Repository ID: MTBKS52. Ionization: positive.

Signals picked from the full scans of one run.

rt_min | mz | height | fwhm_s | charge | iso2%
9.33 | 100.958 | 3.0e0 | 4 | - | -
9.34 | 111.983 | 2.2e1 | 8 | - | -
9.34 | 154.993 | 1.9e1 | 3 | - | -
9.34 | 100.009 | 1.1e1 | 8 | - | -
9.34 | 109.022 | 3.0e0 | 3 | - | -
9.34 | 142.966 | 3.0e0 | 4 | - | -
9.36 | 110.017 | 3.1e1 | 9 | - | -
9.36 | 143.961 | 1.9e1 | 14 | - | -
9.36 | 114.970 | 1.1e1 | 4 | - | -
9.36 | 149.023 | 6.1e0 | 3 | - | -
9.37 | 101.513 | 4.1e0 | 3 | - | -
9.38 | 169.982 | 1.5e1 | 6 | - | -
9.38 | 199.984 | 7.4e0 | 7 | - | -
9.38 | 127.971 | 4.1e0 | 6 | - | -
9.39 | 112.518 | 9.1e0 | 8 | - | -
9.39 | 171.997 | 1.1e1 | 5 | - | -
9.39 | 114.975 | 1.0e1 | 9 | - | -
9.39 | 116.973 | 5.1e0 | 4 | - | -
9.40 | 117.955 | 1.0e1 | 5 | - | -
9.40 | 112.957 | 9.1e0 | 2 | - | -
9.41 | 111.521 | 1.8e1 | 9 | - | -
9.41 | 130.008 | 9.1e0 | 3 | - | -
9.41 | 137.986 | 5.8e0 | 3 | - | -
9.41 | 125.964 | 3.0e0 | 4 | - | -
9.42 | 258.888 | 9.6e0 | 4 | - | -
9.42 | 126.965 | 7.3e0 | 4 | - | -
9.42 | 102.128 | 3.0e0 | 4 | - | -
9.43 | 158.006 | 2.0e1 | 4 | - | -
9.43 | 101.507 | 5.1e0 | 4 | - | -
9.44 | 169.979 | 2.1e1 | 8 | - | -
9.45 | 112.521 | 1.0e1 | 3 | - | -
9.45 | 140.994 | 9.1e0 | 6 | - | -
9.45 | 101.075 | 7.1e0 | 4 | - | -
9.45 | 102.128 | 3.0e0 | 4 | - | -
9.45 | 139.988 | 1.6e1 | 3 | - | -
9.47 | 114.015 | 5.1e0 | 4 | - | -
9.48 | 113.015 | 9.1e0 | 11 | - | -
9.48 | 110.520 | 6.1e0 | 9 | - | -
9.50 | 154.993 | 1.6e1 | 3 | - | -
9.50 | 182.985 | 1.2e1 | 7 | - | -
9.50 | 176.970 | 5.1e0 | 4 | - | -
9.51 | 110.020 | 3.3e1 | 22 | - | -
9.51 | 126.962 | 7.2e0 | 5 | - | -
9.51 | 114.957 | 7.1e0 | 3 | - | -
9.53 | 114.971 | 1.3e1 | 16 | - | -
9.53 | 113.017 | 9.1e0 | 5 | - | -
9.53 | 131.978 | 6.5e0 | 4 | - | -
9.53 | 165.990 | 6.1e0 | 4 | - | -
9.55 | 140.962 | 9.2e0 | 3 | - | -
9.55 | 270.887 | 3.9e0 | 2 | - | -
9.56 | 111.519 | 2.0e1 | 11 | - | -
9.56 | 130.006 | 1.5e1 | 4 | - | -
9.56 | 156.987 | 7.1e0 | 4 | - | -
9.56 | 195.928 | 6.1e0 | 4 | - | -
9.56 | 182.979 | 1.3e1 | 7 | - | -
9.57 | 124.959 | 6.1e0 | 6 | - | -
9.58 | 111.982 | 1.9e1 | 9 | - | -
9.61 | 171.989 | 1.4e1 | 7 | - | -
9.61 | 149.024 | 4.1e0 | 3 | - | -
9.62 | 101.073 | 1.1e1 | 10 | - | -
9.62 | 129.956 | 6.6e0 | 7 | - | -
9.62 | 102.091 | 5.1e0 | 4 | - | -
9.63 | 101.012 | 5.1e0 | 3 | - | -
9.63 | 102.505 | 3.0e0 | 5 | - | -
9.64 | 100.017 | 8.1e0 | 4 | - | -
9.65 | 145.931 | 1.1e1 | 3 | - | -
9.65 | 156.967 | 9.1e0 | 4 | - | -
9.66 | 117.963 | 6.3e0 | 5 | - | -
9.66 | 110.520 | 4.3e0 | 4 | - | -
9.67 | 154.994 | 1.9e1 | 4 | - | -
9.67 | 130.008 | 9.1e0 | 2 | - | -
9.67 | 115.965 | 1.8e1 | 6 | - | -
9.67 | 158.003 | 1.8e1 | 4 | - | -
9.67 | 169.982 | 1.4e1 | 5 | - | -
9.68 | 141.959 | 3.9e1 | 6 | - | -
9.68 | 144.986 | 5.1e0 | 3 | - | -
9.70 | 171.995 | 1.4e1 | 3 | - | -
9.70 | 126.954 | 4.1e0 | 4 | - | -
9.71 | 102.013 | 6.1e0 | 4 | - | -
9.72 | 128.954 | 4.1e1 | 12 | - | -
9.74 | 145.935 | 1.2e1 | 4 | - | -
9.74 | 114.014 | 5.1e0 | 3 | - | -
9.74 | 112.086 | 4.1e0 | 4 | - | -
9.75 | 101.509 | 5.1e0 | 4 | - | -
9.75 | 282.913 | 5.1e0 | 5 | - | -
9.76 | 143.963 | 2.0e1 | 5 | - | -
9.76 | 114.072 | 6.1e0 | 4 | - | -
9.77 | 114.969 | 1.3e1 | 4 | - | -
9.78 | 110.017 | 2.9e1 | 5 | - | -
9.78 | 112.519 | 1.6e1 | 6 | - | -
9.78 | 352.255 | 3.0e0 | 6 | - | -
9.78 | 183.086 | 1.6e1 | 6 | - | -
9.79 | 243.889 | 7.1e0 | 5 | - | -
9.80 | 112.959 | 1.6e1 | 3 | - | -
9.80 | 187.971 | 5.1e0 | 4 | - | -
9.82 | 143.041 | 5.1e0 | 4 | - | -
9.83 | 101.011 | 4.1e0 | 5 | - | -
9.84 | 100.012 | 1.2e1 | 3 | - | -
9.84 | 125.973 | 6.2e0 | 3 | - | -
9.84 | 350.265 | 4.1e0 | 5 | - | -
